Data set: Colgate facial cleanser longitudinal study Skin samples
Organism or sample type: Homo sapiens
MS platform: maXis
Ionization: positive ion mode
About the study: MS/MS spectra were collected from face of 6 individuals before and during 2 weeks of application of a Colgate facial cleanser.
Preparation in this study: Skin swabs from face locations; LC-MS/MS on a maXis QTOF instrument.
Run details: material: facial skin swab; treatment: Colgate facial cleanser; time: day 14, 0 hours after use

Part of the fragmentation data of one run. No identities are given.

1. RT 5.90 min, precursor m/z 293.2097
95.086/150
105.070/111
131.090/180
141.095/106
147.113/111
151.094/178
163.111/235
167.108/102
175.114/157
177.159/90
193.164/148
207.133/150
235.172/125
271.095/97
275.187/97
276.195/69
277.215/88
293.207/999

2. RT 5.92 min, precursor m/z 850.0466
154.998/22
216.951/22
227.934/28
237.963/22
246.914/22
254.965/22
299.925/30
328.962/38
385.287/48
391.934/27
431.948/32
465.259/22
523.948/25
543.961/78
563.970/60
655.973/46
675.975/142
677.982/25
808.001/999
809.005/145
809.989/24
850.045/379

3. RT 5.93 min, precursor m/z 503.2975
97.101/165
133.086/328
177.109/163
179.073/108
182.166/101
221.135/118
239.159/194
258.259/127
273.150/127
274.200/114
308.164/123
309.221/106
319.112/113
341.249/120
363.312/362
364.312/134
407.343/999
408.344/343
424.367/815
425.361/328
425.391/113
488.345/101

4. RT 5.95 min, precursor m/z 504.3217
118.097/39
127.072/40
133.084/71
143.112/50
149.095/37
177.110/38
179.118/33
201.112/32
239.150/162
240.162/40
293.176/35
315.143/50
363.326/61
393.201/40
407.335/999
408.343/190
424.361/782
425.363/230
426.359/31
469.325/44
488.349/39
502.324/49

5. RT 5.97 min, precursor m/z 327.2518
93.056/729
94.075/611
95.090/799
117.056/541
117.067/870
123.121/658
127.073/541
147.116/635
159.123/588
165.123/905
175.150/623
185.027/811
235.206/670
239.200/541
259.167/564
265.224/858
266.280/999
280.098/635
285.275/717
309.230/752
310.307/787
325.241/940

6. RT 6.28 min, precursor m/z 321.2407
111.077/51
123.085/50
125.092/52
133.101/50
159.118/45
161.129/42
173.127/55
175.146/69
181.116/71
183.136/59
188.159/72
189.084/53
191.086/42
197.116/74
199.151/54
207.142/84
221.080/50
303.238/91
304.228/54
305.239/45
319.223/407
321.238/999

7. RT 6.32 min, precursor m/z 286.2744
95.088/96
111.115/46
112.124/58
113.094/28
121.097/36
123.116/67
165.133/43
167.150/28
183.140/27
193.157/40
203.172/31
211.210/36
217.193/55
224.240/31
231.214/74
240.242/31
249.225/50
267.233/41
268.253/31
268.275/29
269.260/39
286.277/999

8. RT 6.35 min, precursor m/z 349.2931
89.062/180
99.111/116
125.060/197
133.082/168
135.054/145
141.130/159
147.118/148
166.084/211
177.109/275
191.173/171
195.123/999
243.225/127
287.156/81
304.198/304
314.256/96
329.275/113
331.265/116
332.257/249
347.152/171
347.233/206

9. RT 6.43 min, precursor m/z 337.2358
85.096/64
97.065/76
99.121/96
125.096/72
161.017/79
197.224/49
235.173/52
277.225/54
278.249/90
289.098/49
290.205/50
292.197/52
296.250/46
320.231/41
335.253/210
337.233/999

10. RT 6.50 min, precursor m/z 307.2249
91.047/146
99.081/240
109.096/155
115.078/336
139.113/128
165.169/226
175.144/160
191.142/157
195.116/139
201.125/179
209.147/136
237.154/125
239.167/123
263.164/104
265.247/146
273.258/136
288.194/149
289.259/125
305.025/112
305.146/120
305.238/157
307.223/999

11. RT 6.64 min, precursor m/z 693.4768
184.071/86
219.174/67
242.278/102
244.122/60
249.152/79
261.219/65
261.252/54
271.085/56
295.217/83
323.253/56
345.242/70
362.188/57
369.242/92
369.304/78
405.237/78
438.208/54
467.225/64
639.459/57
647.421/56
673.369/63
691.372/144
693.469/999

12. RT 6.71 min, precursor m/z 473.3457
89.060/8
91.053/6
107.070/7
133.086/6
143.109/5
177.117/8
195.123/93
196.128/13
285.282/7
328.256/5
356.254/5
391.340/247
392.345/115
393.335/13
438.355/5
471.147/5
471.236/82
471.303/7
473.344/999

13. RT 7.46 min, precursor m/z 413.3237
102.076/66
119.082/82
159.112/50
172.060/62
176.026/48
187.149/72
197.194/62
203.188/45
231.159/48
233.234/130
277.177/77
285.281/42
298.151/63
311.287/104
313.151/54
317.243/55
347.339/41
394.365/53
396.367/71
411.273/48
411.358/71
413.328/999

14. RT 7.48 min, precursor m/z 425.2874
133.093/23
135.117/21
177.157/17
177.174/17
179.111/20
189.126/20
219.217/17
233.169/15
235.207/22
263.270/15
267.182/17
285.214/17
307.260/21
311.259/15
324.329/37
336.283/17
384.107/14
396.337/14
423.198/21
423.311/56
423.395/16
425.288/999

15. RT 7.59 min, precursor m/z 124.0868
105.952/103
124.087/999

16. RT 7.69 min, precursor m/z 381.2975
123.079/76
142.886/16
151.102/61
182.155/104
219.210/60
221.180/68
232.073/76
265.085/77
285.214/79
291.237/68
291.264/91
331.139/22
339.331/68
362.335/103
363.199/98
379.306/122
381.298/999

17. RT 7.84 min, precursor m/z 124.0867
123.116/136
123.964/286
124.088/999

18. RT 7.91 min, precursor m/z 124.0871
123.119/74
123.960/151
124.037/54
124.086/999

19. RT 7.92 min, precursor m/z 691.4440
117.105/45
143.105/43
189.108/34
211.103/37
215.193/54
219.132/39
219.214/34
298.091/36
309.158/36
311.159/34
361.279/52
377.296/36
449.328/39
473.355/34
481.348/50
503.347/128
504.343/52
652.467/42
688.496/47
689.392/70
689.462/230
691.441/999

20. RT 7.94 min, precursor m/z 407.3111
116.972/36
121.100/39
177.114/30
179.131/31
183.110/31
185.116/24
203.187/29
215.145/24
231.032/40
245.243/29
253.153/23
270.805/26
275.217/34
293.152/25
306.281/32
341.178/27
361.202/26
365.196/58
405.181/29
405.297/116
405.349/26
407.316/999

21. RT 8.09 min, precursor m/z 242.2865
211.199/32
216.845/32
225.168/79
242.287/999

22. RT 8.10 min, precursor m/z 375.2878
129.056/121
147.114/16
163.121/66
172.120/60
215.187/45
233.153/45
249.148/76
260.095/78
287.302/61
293.267/50
297.266/74
298.232/58
299.289/65
313.202/80
335.300/90
355.320/56
373.270/61
375.283/999

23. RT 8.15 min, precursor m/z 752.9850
117.089/174
133.089/311
202.047/145
211.153/164
238.062/188
287.145/285
306.751/140
335.185/229
421.236/140
451.290/142
463.291/140
465.288/150
521.426/164
659.371/171
664.443/164
708.028/159
741.984/198
743.425/171
749.504/306
750.997/145
751.029/150
752.987/999

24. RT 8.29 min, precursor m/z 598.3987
89.060/72
117.091/22
133.091/43
137.135/14
140.085/15
141.161/17
175.134/28
177.109/24
276.155/28
282.291/14
333.187/15
377.212/30
385.362/15
455.323/18
543.895/14
565.386/19
566.389/22
595.371/14
595.491/51
595.919/56
596.412/52
598.396/999

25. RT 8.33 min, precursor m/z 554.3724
113.058/80
117.095/69
133.086/277
134.090/175
143.079/102
166.098/78
177.112/81
205.081/71
207.140/100
211.247/95
232.127/71
263.128/78
298.317/69
311.263/75
399.287/99
543.367/153
547.332/75
551.394/71
551.566/79
551.896/71
552.394/195
554.370/999

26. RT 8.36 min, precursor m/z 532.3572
89.062/673
95.086/685
130.090/999
135.093/534
199.146/790
211.085/430
223.096/930
229.008/523
231.137/442
244.118/442
253.287/442
257.203/581
268.184/593
277.104/453
327.203/442
372.291/616
383.328/593
441.307/500
456.325/453
461.365/593
481.216/523
525.321/778

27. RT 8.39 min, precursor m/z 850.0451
181.125/60
212.144/57
245.144/55
246.923/68
320.920/61
323.215/50
339.223/73
339.947/77
356.145/56
427.043/55
431.956/63
454.341/70
469.295/59
563.961/156
589.535/52
675.990/165
676.991/106
808.001/999
809.010/195
810.007/62
847.585/61
850.041/670

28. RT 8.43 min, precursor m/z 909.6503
175.111/14
235.129/16
267.155/9
285.276/9
321.047/11
383.141/13
395.242/10
413.272/15
416.219/10
425.314/9
429.292/10
456.325/12
469.293/15
517.384/17
520.385/18
521.390/13
805.552/9
905.709/14
906.683/19
907.596/20
907.682/13
909.647/999

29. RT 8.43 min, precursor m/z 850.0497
117.096/78
191.123/71
252.921/67
281.244/64
311.255/82
319.938/105
343.210/65
408.997/75
457.292/691
458.296/214
459.305/81
459.342/132
471.965/73
523.952/73
543.962/119
563.980/81
583.975/96
675.980/82
808.006/999
809.002/294
847.606/92
850.052/772

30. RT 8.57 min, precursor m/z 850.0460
95.053/30
134.101/30
143.108/31
178.092/25
227.931/65
236.957/39
245.767/28
281.178/33
319.930/50
351.229/27
357.165/28
431.944/32
526.326/25
532.359/25
543.956/42
563.975/65
655.972/45
675.965/105
808.002/999
808.996/117
847.589/42
850.042/329

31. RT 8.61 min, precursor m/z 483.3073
171.134/41
185.075/41
192.099/48
209.152/33
223.089/38
229.147/42
237.109/34
255.122/43
264.132/34
270.210/46
272.157/36
277.230/31
313.234/46
324.241/33
369.116/33
411.200/39
445.347/42
465.385/46
480.546/59
481.332/37
481.381/62
483.308/999

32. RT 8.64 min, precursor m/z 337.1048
83.088/124
111.122/59
149.134/41
175.105/48
177.133/78
191.176/87
203.147/63
213.029/19
213.219/109
223.244/87
237.253/74
247.233/69
289.283/98
291.187/47
297.304/85
298.266/73
298.312/55
307.265/62
318.074/45
321.313/154
335.299/98
337.109/999

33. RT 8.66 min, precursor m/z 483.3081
86.096/239
87.041/247
101.061/251
107.087/301
181.082/216
186.078/204
187.143/255
197.119/201
210.154/224
211.136/185
213.158/347
239.082/239
256.268/174
308.292/251
311.224/220
313.228/463
327.256/224
446.429/193
450.388/197
463.389/177
480.369/170
483.311/999

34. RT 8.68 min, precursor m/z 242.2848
101.059/926
123.082/999
183.137/500
226.182/670

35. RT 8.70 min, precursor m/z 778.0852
117.090/92
175.129/120
186.116/41
193.095/49
233.171/94
241.216/36
245.008/67
297.938/56
317.934/134
331.207/74
409.950/72
429.949/86
449.959/79
452.953/38
521.961/45
541.953/40
561.984/51
693.991/999
694.992/155
736.036/300
737.039/52
778.083/455

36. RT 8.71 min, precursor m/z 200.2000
199.102/111
200.199/999
200.264/29
200.699/38

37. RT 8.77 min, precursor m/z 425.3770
97.065/177
109.102/149
119.091/189
139.115/149
149.134/343
163.113/155
163.147/198
173.105/177
173.136/263
177.162/157
188.152/152
190.170/192
192.183/198
217.168/226
217.196/195
229.187/163
231.215/172
234.207/278
259.226/155
271.250/318
407.353/272
425.381/999

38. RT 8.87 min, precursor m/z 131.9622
121.967/999

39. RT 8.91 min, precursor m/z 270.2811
95.082/999
182.159/224
193.120/982
209.096/930

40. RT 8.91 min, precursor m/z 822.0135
115.075/243
117.090/328
145.072/254
175.112/335
175.129/376
175.149/258
177.123/236
207.136/225
231.154/277
257.099/217
269.241/324
283.262/472
291.222/361
319.228/317
347.215/262
390.249/247
445.984/321
447.353/247
565.446/394
677.973/243
690.001/280
822.016/999

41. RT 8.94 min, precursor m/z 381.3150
112.084/301
142.126/166
154.072/201
155.089/270
157.084/297
158.071/218
163.150/327
169.123/567
173.096/999
174.097/458
195.122/288
205.196/179
212.125/222
213.128/419
227.135/170
233.218/175
235.170/183
331.351/188
337.173/236
364.317/196
379.344/179
381.315/838

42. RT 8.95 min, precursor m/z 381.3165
127.115/80
131.074/81
155.095/132
169.120/596
173.095/846
181.103/64
181.154/78
189.168/107
205.190/81
219.205/90
237.185/52
250.177/67
263.236/76
279.234/67
313.202/51
320.290/102
335.322/92
362.226/63
365.286/97
379.239/52
379.317/63
381.317/999

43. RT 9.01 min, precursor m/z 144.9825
103.954/125
121.965/954
122.967/25
123.965/25
131.961/130
144.980/999

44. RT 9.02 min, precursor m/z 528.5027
127.153/124
157.090/164
176.137/133
236.237/432
249.193/109
250.255/673
251.261/126
252.262/117
254.260/241
264.270/733
282.279/303
289.196/133
292.305/235
309.206/153
318.306/113
319.226/115
408.322/115
490.464/452
508.471/999
509.475/483
510.485/275
526.417/117

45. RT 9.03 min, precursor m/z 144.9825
103.955/104
121.965/945
122.966/27
123.963/27
131.963/113
144.980/999

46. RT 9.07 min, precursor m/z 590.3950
175.136/91
217.183/79
228.184/74
244.170/74
251.047/660
269.244/102
306.285/92
307.111/364
311.264/91
323.255/89
353.317/71
363.173/403
364.179/306
365.184/121
419.234/293
420.228/267
475.292/999
476.299/312
477.299/100
497.378/87
531.058/68
574.484/71

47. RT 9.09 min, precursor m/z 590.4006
99.044/137
117.092/310
174.103/164
201.171/134
211.136/137
251.045/294
269.061/134
269.244/221
270.244/221
291.213/296
307.112/569
309.116/178
340.282/137
350.261/159
363.180/865
373.267/205
387.239/175
419.228/651
448.383/155
475.296/999
476.299/405
477.311/139

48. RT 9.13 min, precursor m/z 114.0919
114.030/142
114.092/999

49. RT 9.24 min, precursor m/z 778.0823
184.970/55
256.965/81
259.245/44
269.257/49
277.925/44
283.266/136
297.929/66
317.935/86
355.954/53
365.997/47
429.955/53
439.206/49
440.009/64
449.953/163
480.034/48
541.970/44
552.340/44
561.962/79
693.991/999
695.000/148
736.036/241
778.081/359

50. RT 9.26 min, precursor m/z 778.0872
99.120/46
114.092/38
237.941/48
269.252/35
283.264/104
297.928/34
315.948/43
317.934/41
369.947/37
449.956/92
495.270/36
496.277/40
561.969/125
608.403/37
663.463/76
664.453/73
693.991/999
694.994/209
695.996/35
736.034/513
737.040/101
778.088/540

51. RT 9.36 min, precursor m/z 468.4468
109.101/83
117.090/80
124.089/34
171.097/38
183.177/38
207.064/39
209.185/54
225.873/55
226.017/62
226.218/999
227.145/80
227.220/188
229.257/34
240.244/87
244.227/616
245.225/71
254.243/49
268.150/66
341.291/45
409.411/47
433.416/46
468.448/195

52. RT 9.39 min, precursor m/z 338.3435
95.084/165
97.100/689
98.108/999
109.106/640
165.173/446
203.177/116
227.108/698
240.266/340
275.271/524
303.304/553
304.311/543
318.891/126
320.226/408
336.243/505

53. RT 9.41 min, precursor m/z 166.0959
114.030/275
124.086/420
148.085/256
166.095/999

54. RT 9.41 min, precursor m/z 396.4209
145.110/88
155.112/87
177.168/39
201.204/84
228.235/88
276.279/71
281.270/79
299.154/88
334.020/72
347.074/125
355.363/63
373.822/17
394.316/80
396.423/999

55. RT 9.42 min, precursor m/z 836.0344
203.135/274
215.164/248
233.180/890
236.962/626
275.178/290
283.181/295
325.252/274
349.272/336
389.258/238
407.303/280
416.930/233
449.338/357
515.970/342
543.441/285
563.418/238
563.962/243
635.994/388
782.513/352
808.002/999
809.008/373
824.661/295
833.634/342

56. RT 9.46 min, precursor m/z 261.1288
123.082/999
243.124/742

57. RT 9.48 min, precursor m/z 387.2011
186.090/93
233.109/118
233.150/123
297.188/93
326.027/118
338.340/108
339.339/96
341.195/295
344.191/44
369.222/84
373.184/160
385.286/249
387.199/999

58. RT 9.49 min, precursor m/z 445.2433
137.101/151
147.078/142
155.179/151
205.109/119
251.196/89
277.211/115
278.230/195
311.219/87
369.140/94
405.133/82
416.119/110
427.275/183
443.306/225
443.328/298
445.245/999

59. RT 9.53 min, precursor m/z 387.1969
196.099/86
227.135/111
297.076/86
300.926/55
305.202/39
327.072/146
385.164/104
385.274/65
387.201/999

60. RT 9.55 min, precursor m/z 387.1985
191.173/208
226.791/53
243.179/190
307.301/53
322.320/122
341.191/240
342.200/83
385.274/122
387.195/999

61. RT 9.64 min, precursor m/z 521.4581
111.078/199
199.165/140
223.063/170
226.228/159
231.154/213
238.244/226
248.990/148
249.146/143
249.217/302
250.257/552
264.263/145
266.251/291
268.260/293
278.283/199
280.265/783
283.255/162
284.253/232
285.263/140
294.281/229
296.279/143
312.292/156
506.495/999

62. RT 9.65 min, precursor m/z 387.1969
111.078/115
123.085/159
157.086/157
163.145/142
178.104/196
185.120/147
197.088/196
282.182/78
287.089/166
293.172/108
347.374/71
385.178/186
385.258/514
385.304/137
385.346/105
387.200/999

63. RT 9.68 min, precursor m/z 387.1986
99.043/87
113.059/76
169.094/115
174.992/109
235.037/33
245.224/65
271.151/102
309.270/33
341.198/217
342.214/42
370.133/106
385.169/89
385.266/195
385.337/73
387.199/999
